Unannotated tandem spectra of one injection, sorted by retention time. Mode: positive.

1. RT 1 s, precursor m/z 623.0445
540.0067 = 100, 477.9901 = 34, 558.0146 = 28, 475.9960 = 25, 455.9868 = 22, 393.9717 = 17, 413.9771 = 15, 415.9721 = 14,
541.0108 = 12, 457.9843 = 7, 351.9605 = 7, 331.9553 = 6, 289.9433 = 5, 353.9549 = 5, 290.9300 = 5

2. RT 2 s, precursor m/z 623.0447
540.0055 = 100, 477.9908 = 33, 558.0157 = 28, 455.9879 = 18, 393.9706 = 17, 415.9719 = 16, 475.9958 = 15, 541.0087 = 11,
413.9767 = 7, 331.9569 = 7, 457.9826 = 5, 289.9425 = 5, 478.9971 = 5, 353.9590 = 5, 333.9513 = 5, 287.9514 = 4

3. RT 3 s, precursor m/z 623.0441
540.0052 = 100, 477.9899 = 37, 558.0190 = 36, 475.9943 = 21, 393.9700 = 17, 455.9887 = 16, 415.9730 = 14, 541.0089 = 13,
331.9555 = 13, 413.9789 = 9, 351.9584 = 8, 457.9862 = 7, 289.9431 = 7, 559.0178 = 6, 395.9637 = 5

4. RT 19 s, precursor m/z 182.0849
91.0544 = 100, 107.0493 = 29, 95.0492 = 27, 119.0498 = 17, 77.0383 = 15, 136.0749 = 8, 65.0385 = 7, 123.0437 = 7,
92.0573 = 7, 105.0434 = 4, 118.0651 = 4, 94.0413 = 2, 117.0593 = 2

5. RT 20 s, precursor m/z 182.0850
91.0542 = 100, 107.0489 = 29, 95.0491 = 28, 119.0488 = 15, 77.0390 = 14, 65.0387 = 8, 92.0576 = 7, 123.0442 = 6,
136.0755 = 6, 105.0449 = 5, 118.0649 = 4, 117.0577 = 3, 108.0535 = 2, 120.0554 = 2

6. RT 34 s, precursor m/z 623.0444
540.0061 = 100, 477.9893 = 37, 558.0168 = 27, 475.9945 = 18, 455.9868 = 16, 393.9716 = 15, 415.9718 = 12, 413.9756 = 12,
541.0103 = 9, 331.9515 = 9, 457.9834 = 6, 351.9645 = 6, 290.9271 = 5, 125.9913 = 5, 353.9636 = 4

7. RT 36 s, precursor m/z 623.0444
540.0063 = 100, 558.0150 = 32, 477.9893 = 30, 475.9920 = 17, 455.9875 = 16, 393.9720 = 15, 415.9768 = 14, 413.9785 = 12,
541.0088 = 10, 331.9529 = 8, 351.9571 = 6, 125.9914 = 5, 478.9849 = 5

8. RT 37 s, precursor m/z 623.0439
540.0056 = 100, 477.9907 = 33, 558.0161 = 31, 393.9716 = 26, 475.9959 = 18, 455.9869 = 17, 415.9735 = 15, 541.0080 = 13,
331.9544 = 9, 457.9850 = 8, 413.9781 = 8, 559.0197 = 5, 478.9908 = 5, 269.9333 = 5, 496.0048 = 4, 351.9590 = 4

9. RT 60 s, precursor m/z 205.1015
118.0652 = 100, 115.0542 = 60, 143.0726 = 50, 117.0576 = 38, 91.0540 = 34, 146.0601 = 29, 144.0802 = 20, 130.0644 = 20,
132.0805 = 19, 142.0650 = 16, 170.0603 = 11, 131.0704 = 8, 119.0681 = 6, 103.0538 = 6, 116.0546 = 5, 132.0440 = 4

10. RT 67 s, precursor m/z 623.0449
540.0058 = 100, 477.9886 = 39, 558.0139 = 34, 455.9882 = 20, 475.9940 = 18, 393.9712 = 17, 415.9716 = 17, 413.9762 = 11,
331.9520 = 9, 541.0100 = 9, 351.9584 = 7, 457.9861 = 6, 559.0215 = 6, 416.9607 = 5, 478.9794 = 5

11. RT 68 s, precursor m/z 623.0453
540.0057 = 100, 477.9906 = 38, 558.0169 = 23, 475.9921 = 17, 393.9708 = 16, 415.9716 = 12, 541.0100 = 12, 413.9766 = 11,
455.9839 = 10, 331.9550 = 10, 373.9693 = 7, 457.9851 = 6, 291.9381 = 6, 289.9432 = 6, 351.9579 = 5, 478.9790 = 5,
333.9506 = 4, 290.9313 = 4

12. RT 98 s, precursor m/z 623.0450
540.0065 = 100, 477.9877 = 35, 558.0150 = 33, 475.9895 = 23, 455.9880 = 20, 415.9717 = 14, 393.9720 = 13, 541.0055 = 11,
413.9745 = 10, 331.9562 = 6, 351.9587 = 6, 373.9688 = 5, 289.9458 = 4, 395.9676 = 4, 602.0279 = 4, 457.9784 = 4,
353.9492 = 4, 287.9467 = 4

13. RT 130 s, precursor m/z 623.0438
540.0063 = 100, 477.9892 = 37, 558.0204 = 26, 393.9700 = 20, 475.9944 = 19, 455.9865 = 15, 331.9532 = 11, 541.0096 = 11,
415.9741 = 11, 413.9798 = 8, 457.9872 = 6, 354.9407 = 6, 289.9471 = 5, 353.9550 = 5, 291.9408 = 5

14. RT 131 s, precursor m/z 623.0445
540.0057 = 100, 558.0165 = 35, 477.9890 = 34, 475.9940 = 19, 393.9703 = 16, 455.9881 = 16, 415.9723 = 10, 541.0071 = 9,
289.9392 = 9, 413.9767 = 9, 331.9541 = 7, 351.9583 = 6, 457.9865 = 4, 269.9399 = 4

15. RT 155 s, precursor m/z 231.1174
183.0913 = 100, 143.0728 = 30, 184.0963 = 25, 115.0532 = 23, 168.0780 = 19, 157.0879 = 14, 84.9612 = 13, 159.0909 = 9,
141.0627 = 7, 144.0813 = 7, 158.0997 = 7, 155.0686 = 7, 176.9372 = 6, 118.0640 = 6, 169.0748 = 6, 148.1106 = 5

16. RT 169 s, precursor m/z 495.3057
466.2713 = 100, 478.2672 = 87, 155.1176 = 59, 112.1113 = 52, 467.2704 = 52, 421.2109 = 48, 350.1769 = 31, 225.0923 = 31,
100.0756 = 26, 253.0863 = 24, 84.0798 = 24, 171.1476 = 19, 213.0887 = 16, 479.2731 = 16, 424.2238 = 15, 129.1395 = 14,
368.1838 = 14, 422.2141 = 14

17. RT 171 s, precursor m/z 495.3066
466.2704 = 100, 478.2736 = 70, 421.2108 = 64, 112.1114 = 63, 225.0907 = 59, 155.1174 = 48, 100.0756 = 32, 129.1395 = 32,
467.2685 = 29, 350.1732 = 26, 98.0957 = 26, 271.0989 = 24, 452.2551 = 22, 422.2169 = 22, 229.2013 = 22, 84.0804 = 21,
213.0915 = 19, 368.1884 = 18

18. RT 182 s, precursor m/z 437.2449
84.0439 = 100, 239.0617 = 95, 289.1732 = 76, 97.0773 = 75, 243.1301 = 75, 110.0699 = 71, 91.0519 = 69, 346.0054 = 69

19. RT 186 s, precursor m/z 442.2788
206.1179 = 100, 107.0492 = 29, 205.1334 = 18, 442.2722 = 14, 207.1219 = 11, 277.1903 = 10, 72.0810 = 7, 294.2180 = 6,
112.1110 = 6, 276.2081 = 5, 149.0594 = 5, 220.1344 = 5, 425.2440 = 4, 108.0524 = 3, 208.1258 = 2, 223.1441 = 2,
426.2509 = 2

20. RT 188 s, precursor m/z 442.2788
206.1176 = 100, 107.0491 = 12, 207.1194 = 10, 277.1945 = 7, 294.2163 = 6, 72.0799 = 6, 205.1332 = 5, 220.1322 = 5,
149.0618 = 4, 425.2412 = 4, 426.2468 = 4, 278.1988 = 3, 276.2069 = 3, 70.0642 = 2, 349.8316 = 2

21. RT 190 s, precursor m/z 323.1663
164.0706 = 100, 136.0758 = 74, 124.0755 = 35, 96.0802 = 7, 137.0789 = 7, 182.0820 = 6, 83.0861 = 5, 165.0761 = 5,
122.0579 = 4, 84.0810 = 4, 138.0911 = 4, 110.0700 = 3, 84.9608 = 3, 140.0688 = 3, 200.9417 = 3

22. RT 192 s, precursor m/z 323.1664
136.0761 = 100, 164.0703 = 95, 124.0751 = 33, 96.0814 = 12, 182.0827 = 9, 93.0698 = 6, 165.0734 = 5, 122.0615 = 5,
106.0662 = 5, 81.0570 = 4, 138.0928 = 4, 183.0899 = 3, 137.0788 = 3, 125.0784 = 2, 217.0949 = 2, 201.1043 = 2,
74.9292 = 2, 108.0435 = 2

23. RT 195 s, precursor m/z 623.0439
540.0049 = 100, 558.0186 = 26, 477.9894 = 26, 475.9901 = 19, 393.9745 = 17, 455.9860 = 14, 413.9763 = 9, 415.9721 = 9,
331.9544 = 8, 351.9640 = 7, 457.9855 = 6, 541.0040 = 6, 267.9406 = 6, 289.9444 = 5

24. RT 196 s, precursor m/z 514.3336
187.1068 = 100, 86.0970 = 34, 197.1290 = 23, 70.0652 = 19, 215.1382 = 18, 199.1447 = 7, 158.9605 = 7, 310.2124 = 7,
136.0777 = 6, 169.1360 = 6, 188.1144 = 5, 198.1292 = 5, 187.1445 = 5, 440.1753 = 5, 211.1423 = 5, 145.0620 = 5,
84.0804 = 4, 157.0153 = 4

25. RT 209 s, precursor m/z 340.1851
164.0696 = 100, 281.1420 = 44, 180.1014 = 41, 165.0724 = 41, 183.0873 = 35, 254.9491 = 32, 182.0804 = 30, 165.1438 = 27,
272.0993 = 25, 253.0462 = 24, 290.1000 = 23, 240.9421 = 22, 97.0661 = 22

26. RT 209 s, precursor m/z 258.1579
164.0943 = 100, 134.0828 = 48, 155.0884 = 32, 141.0915 = 15, 126.0922 = 14, 110.0590 = 7, 127.0753 = 6, 70.0656 = 6,
106.0648 = 6, 122.0662 = 6, 129.0766 = 5, 120.0686 = 5, 180.1024 = 5, 135.0907 = 4, 121.0770 = 4, 125.0786 = 3,
150.0834 = 3, 166.0878 = 3

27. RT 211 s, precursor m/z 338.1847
164.0709 = 100, 136.0754 = 65, 124.0760 = 20, 165.0764 = 11, 96.0812 = 7, 125.0803 = 7, 180.0972 = 7, 122.0629 = 6,
149.0260 = 6, 181.1058 = 6, 81.0568 = 6, 140.0682 = 5

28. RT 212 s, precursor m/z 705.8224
702.3967 = 100, 703.4009 = 41, 644.0077 = 30, 124.0748 = 3, 645.0097 = 3, 248.1219 = 3, 701.4030 = 2, 617.4101 = 2,
671.3436 = 2

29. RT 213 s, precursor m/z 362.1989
359.6818 = 100, 206.1183 = 62, 338.9138 = 58, 360.1807 = 50, 218.1190 = 48, 263.0421 = 43, 207.1207 = 42, 244.0623 = 42,
328.9254 = 40, 130.9372 = 38, 288.9858 = 38, 300.1294 = 38, 305.1365 = 38

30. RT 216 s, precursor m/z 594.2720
292.0968 = 100, 180.1015 = 16, 591.3137 = 11, 293.0984 = 9, 274.0861 = 9, 294.0913 = 8, 303.1683 = 8, 344.1717 = 7,
214.0668 = 5, 379.1599 = 4, 256.0886 = 4, 312.1938 = 4, 343.1634 = 3, 204.0646 = 3, 210.0992 = 3, 305.1466 = 3,
492.2427 = 3, 112.0723 = 3

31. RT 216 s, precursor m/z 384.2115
381.6978 = 100, 382.1966 = 87, 180.1026 = 70, 89.0615 = 64, 218.0992 = 49, 359.6874 = 47, 130.0885 = 33

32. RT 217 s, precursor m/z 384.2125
180.1010 = 100, 260.1299 = 71, 381.7007 = 58, 144.0815 = 41, 208.0661 = 34, 81.0571 = 32, 133.0672 = 32, 254.9492 = 32,
258.1390 = 32

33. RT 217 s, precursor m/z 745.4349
362.1395 = 100, 690.2803 = 95, 549.6761 = 92, 372.2047 = 90

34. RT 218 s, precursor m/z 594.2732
292.0962 = 100, 591.3053 = 23, 303.1720 = 19, 343.1657 = 15, 293.0993 = 14, 180.1010 = 13, 290.0810 = 9, 450.1881 = 8,
294.0884 = 6, 435.1920 = 6, 459.4995 = 6, 229.1526 = 6, 259.0974 = 6, 290.1329 = 6, 273.1533 = 6, 451.2058 = 6,
120.0796 = 5, 321.1455 = 5

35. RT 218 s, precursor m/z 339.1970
164.0702 = 100, 136.0758 = 57, 124.0753 = 19, 182.0790 = 6, 137.0800 = 6, 165.0756 = 6, 122.0590 = 6, 180.0992 = 5,
96.0785 = 3, 126.0907 = 3, 84.9611 = 3, 93.0697 = 2

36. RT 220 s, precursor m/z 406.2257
144.0761 = 100, 403.7095 = 86, 89.0595 = 84, 404.7127 = 74, 180.1010 = 69, 404.2145 = 66, 133.0859 = 60, 403.2062 = 57,
177.1109 = 56, 279.1320 = 55, 403.1718 = 53, 350.8900 = 45, 339.1712 = 42, 404.4033 = 40, 350.6806 = 38, 174.1081 = 37,
233.1590 = 37, 125.0833 = 35

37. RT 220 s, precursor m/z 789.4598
133.0869 = 100, 288.9268 = 72

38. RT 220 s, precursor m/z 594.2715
292.0962 = 100, 180.1030 = 14, 293.1008 = 11, 294.0930 = 5, 303.1712 = 5, 274.0818 = 3, 442.8383 = 3, 139.0370 = 3,
421.0088 = 3, 263.1311 = 3, 234.9369 = 3, 215.1326 = 3, 275.0830 = 3, 178.0944 = 3, 136.0745 = 3, 344.1808 = 3,
505.7412 = 3, 343.1733 = 2

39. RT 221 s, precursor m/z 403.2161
89.0604 = 100, 277.0910 = 90, 180.1040 = 86, 206.1197 = 70, 279.1354 = 60, 206.9308 = 55, 381.7037 = 55

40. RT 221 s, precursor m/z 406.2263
359.6864 = 100, 185.0818 = 79, 180.1003 = 77, 288.1005 = 72, 166.0826 = 63, 206.1139 = 62, 196.0837 = 60

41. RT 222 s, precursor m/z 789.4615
655.0090 = 100, 387.1728 = 86

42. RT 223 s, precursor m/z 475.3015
229.1549 = 100, 120.0802 = 56, 70.0648 = 45, 230.1565 = 23, 180.1038 = 14, 72.0816 = 9, 219.1515 = 7, 121.0855 = 7,
220.1494 = 5, 183.1470 = 4, 245.1223 = 4, 288.1196 = 4, 257.9279 = 4, 244.0976 = 3, 319.1847 = 3

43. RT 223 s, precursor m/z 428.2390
425.7216 = 100, 301.1223 = 66, 304.0907 = 63, 425.2216 = 56, 300.1299 = 52, 426.2204 = 49, 180.0993 = 48, 303.1706 = 37,
223.9330 = 26, 320.1156 = 25, 85.0401 = 25, 338.1646 = 23, 402.8369 = 22

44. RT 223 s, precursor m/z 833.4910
64.9770 = 100, 655.5350 = 81, 383.1634 = 79, 829.9217 = 79

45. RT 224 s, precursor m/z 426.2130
233.0729 = 100, 218.1033 = 78, 300.1300 = 78, 111.0419 = 75, 277.0890 = 65, 279.0946 = 63, 381.1970 = 57, 251.0800 = 56,
163.0299 = 50, 89.0585 = 48, 304.0867 = 48, 301.1166 = 45, 287.0927 = 43, 285.0948 = 42, 321.1162 = 42, 234.0702 = 41,
189.0445 = 39, 212.0565 = 39

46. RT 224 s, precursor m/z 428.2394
425.7232 = 100, 425.2210 = 61, 144.0785 = 49, 166.0867 = 49, 133.0872 = 46, 89.0593 = 41, 426.2190 = 40, 180.1012 = 35,
426.7194 = 35, 177.1199 = 34, 295.0452 = 31, 120.0782 = 28, 193.0944 = 28, 286.1081 = 28, 331.1857 = 28, 384.2060 = 28,
280.9464 = 27, 70.0650 = 24

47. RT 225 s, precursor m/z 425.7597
220.9323 = 100, 89.0599 = 84, 144.0778 = 71, 342.2205 = 67, 341.2128 = 64, 324.1345 = 55, 300.1138 = 46, 180.1034 = 45,
225.1322 = 43

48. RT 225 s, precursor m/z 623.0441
540.0055 = 100, 477.9899 = 40, 558.0182 = 30, 475.9908 = 22, 393.9720 = 18, 455.9895 = 18, 413.9797 = 14, 541.0058 = 12,
415.9706 = 12, 331.9548 = 9, 351.9586 = 9, 353.9582 = 7, 478.9882 = 7, 457.9853 = 6, 395.9643 = 6, 329.9571 = 6,
289.9452 = 5, 416.9567 = 5

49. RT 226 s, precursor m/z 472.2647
347.1726 = 100, 182.0923 = 56, 168.0760 = 47, 348.1719 = 23, 229.1554 = 13, 136.0872 = 11, 180.0991 = 10, 183.0945 = 10,
170.0934 = 9, 349.1725 = 8, 166.0879 = 7, 329.1597 = 7, 301.1600 = 5, 169.0787 = 5, 470.7423 = 4, 124.0750 = 4,
288.1597 = 4, 303.1740 = 3

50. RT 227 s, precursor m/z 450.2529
447.7386 = 100, 447.2346 = 71, 448.2372 = 26, 133.0867 = 18, 89.0597 = 15, 166.0887 = 15, 144.0759 = 13, 188.1039 = 12,
180.1025 = 9, 221.1318 = 8, 124.0754 = 8, 341.2350 = 8

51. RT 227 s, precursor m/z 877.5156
245.0410 = 100, 604.2314 = 97

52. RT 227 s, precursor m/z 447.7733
144.0759 = 100, 177.1112 = 90, 301.1444 = 89, 89.0605 = 88, 425.2270 = 88, 180.0987 = 86, 445.1960 = 83, 166.0886 = 81,
124.0747 = 75, 291.1352 = 75, 221.1407 = 71, 149.0730 = 67, 313.1441 = 63, 133.0863 = 62, 405.1719 = 60, 284.1397 = 58

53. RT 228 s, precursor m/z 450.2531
447.7347 = 100, 375.1226 = 96, 447.2351 = 92, 166.0921 = 89, 180.1002 = 79, 144.0789 = 70, 395.1455 = 58, 110.0705 = 55,
308.1074 = 50, 279.1735 = 48, 193.0962 = 47, 290.1072 = 46, 308.2601 = 44, 303.1727 = 44

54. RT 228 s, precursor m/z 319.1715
148.0757 = 100, 166.0864 = 45, 134.0600 = 41, 194.0811 = 32, 106.0642 = 20, 135.0661 = 17, 149.0806 = 14, 136.0754 = 10,
176.0700 = 8, 124.0746 = 6, 132.0813 = 5, 177.0761 = 5, 93.0706 = 4, 138.0911 = 4, 107.0712 = 4, 231.1523 = 3,
120.0802 = 3, 167.0841 = 3

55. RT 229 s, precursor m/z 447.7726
89.0591 = 100, 133.0837 = 69, 124.0757 = 49, 73.0273 = 41, 301.1214 = 40, 224.9353 = 36, 144.0738 = 35, 155.1023 = 34,
194.9348 = 34, 194.0771 = 29, 303.1714 = 28, 171.1063 = 27, 357.1089 = 27, 375.1308 = 26, 288.1518 = 25

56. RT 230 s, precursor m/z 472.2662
469.2491 = 100, 347.1736 = 78, 469.7497 = 45, 345.1781 = 45, 344.1693 = 32, 133.0856 = 26, 348.1725 = 24, 182.0926 = 23,
470.2522 = 23, 177.1133 = 17, 89.0594 = 12, 144.0770 = 11, 168.0767 = 8

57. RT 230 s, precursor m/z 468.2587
344.1738 = 100, 345.1770 = 42, 285.1612 = 25, 343.1649 = 21, 347.1704 = 15, 271.1430 = 10, 168.0780 = 9, 286.1681 = 9,
233.0707 = 7, 212.1331 = 5, 211.1206 = 5, 240.1093 = 4, 284.1470 = 4, 179.0924 = 4, 262.1251 = 4, 283.1506 = 4,
447.2376 = 4, 251.0777 = 3

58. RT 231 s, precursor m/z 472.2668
469.2502 = 100, 345.1746 = 61, 469.7513 = 54, 347.1725 = 45, 344.1736 = 34, 470.2528 = 33, 331.1281 = 25, 447.0940 = 24,
346.1871 = 22, 182.0903 = 18, 469.3170 = 15, 333.1453 = 13, 144.0765 = 13, 114.0657 = 12, 429.0760 = 12, 180.1021 = 12,
281.0963 = 12, 327.1902 = 11

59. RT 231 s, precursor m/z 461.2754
341.2108 = 100, 89.0594 = 35, 342.2165 = 20, 133.0856 = 17, 166.0897 = 14, 144.0767 = 14, 177.1110 = 14, 188.1030 = 12,
205.1242 = 8, 317.1458 = 6, 180.1014 = 6, 309.1945 = 6, 221.1351 = 5, 346.9161 = 5, 435.2228 = 5, 150.0556 = 5,
348.1776 = 5, 274.1128 = 4

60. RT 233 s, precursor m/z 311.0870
156.0766 = 100, 108.0444 = 58, 92.0499 = 41, 156.0103 = 17, 154.0601 = 17, 173.0588 = 15, 141.0537 = 9, 127.0499 = 7,
157.0792 = 7, 109.0475 = 7, 93.0545 = 5, 155.0670 = 5, 245.1043 = 5, 230.0820 = 4, 218.0227 = 4, 80.0487 = 4,
110.0592 = 4, 99.0554 = 4

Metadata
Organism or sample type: Homo sapiens
MS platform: maXis
Preparation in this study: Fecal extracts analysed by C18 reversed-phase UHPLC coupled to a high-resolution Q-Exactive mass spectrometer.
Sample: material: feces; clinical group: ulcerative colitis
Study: IBD Severity Part 2 Human Samples
Accession: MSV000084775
